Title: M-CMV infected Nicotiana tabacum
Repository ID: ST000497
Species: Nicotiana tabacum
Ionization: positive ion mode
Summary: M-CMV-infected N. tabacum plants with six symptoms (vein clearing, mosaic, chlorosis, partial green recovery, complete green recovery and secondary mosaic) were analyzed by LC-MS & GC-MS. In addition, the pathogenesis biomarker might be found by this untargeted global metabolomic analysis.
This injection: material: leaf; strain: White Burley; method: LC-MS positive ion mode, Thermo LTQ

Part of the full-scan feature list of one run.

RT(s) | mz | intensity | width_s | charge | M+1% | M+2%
333 | 839.7 | 2.2e4 | 9 | - | - | -
333 | 850.8 | 2.1e4 | 8 | - | - | -
333 | 419.4 | 2.1e4 | 3 | - | - | -
333 | 810.6 | 1.7e4 | 4 | - | - | -
333 | 632.5 | 1.7e4 | 5 | - | - | -
333 | 866.3 | 1.5e4 | 3 | - | - | -
333 | 876.9 | 1.4e4 | 10 | - | - | -
333 | 902.8 | 1.4e4 | 8 | - | - | -
333 | 627.5 | 1.4e4 | 8 | - | - | -
333 | 188.2 | 1.3e4 | 3 | - | - | -
333 | 998.8 | 1.2e4 | 2 | - | - | -
333 | 984.0 | 1.2e4 | 8 | - | - | -
333 | 418.5 | 9.8e3 | 5 | - | - | -
333 | 918.4 | 9.3e3 | 4 | - | - | -
334 | 698.4 | 3.7e4 | 3 | - | - | -
334 | 958.3 | 3.5e4 | 6 | - | - | -
334 | 371.4 | 2.0e4 | 4 | - | - | -
334 | 598.9 | 2.0e4 | 5 | - | - | -
334 | 401.4 | 1.9e4 | 2 | - | - | -
334 | 604.5 | 1.8e4 | 4 | 1 | 60 | -
334 | 351.8 | 1.7e4 | 4 | - | - | -
334 | 610.0 | 1.7e4 | 5 | - | - | -
334 | 729.7 | 1.6e4 | 8 | - | - | -
334 | 343.4 | 1.4e4 | 6 | - | - | -
334 | 769.5 | 1.3e4 | 6 | - | - | -
334 | 399.5 | 1.3e4 | 4 | - | - | -
334 | 754.7 | 1.2e4 | 14 | 1 | 54 | -
334 | 441.5 | 1.2e4 | 6 | - | - | -
334 | 344.4 | 1.0e4 | 7 | - | - | -
334 | 737.7 | 9.7e3 | 3 | - | - | -
334 | 807.7 | 9.5e3 | 11 | - | - | -
334 | 375.4 | 4.4e4 | 3 | - | - | -
334 | 672.4 | 2.2e4 | 1 | - | - | -
335 | 907.1 | 3.1e4 | 4 | - | - | -
335 | 625.9 | 1.9e4 | 3 | - | - | -
335 | 924.7 | 1.4e4 | 8 | - | - | -
335 | 735.2 | 1.1e4 | 5 | - | - | -
335 | 980.7 | 1.1e4 | 5 | 1 | 62 | -
335 | 674.8 | 1.1e4 | 4 | - | - | -
335 | 949.9 | 1.1e4 | 3 | - | - | -
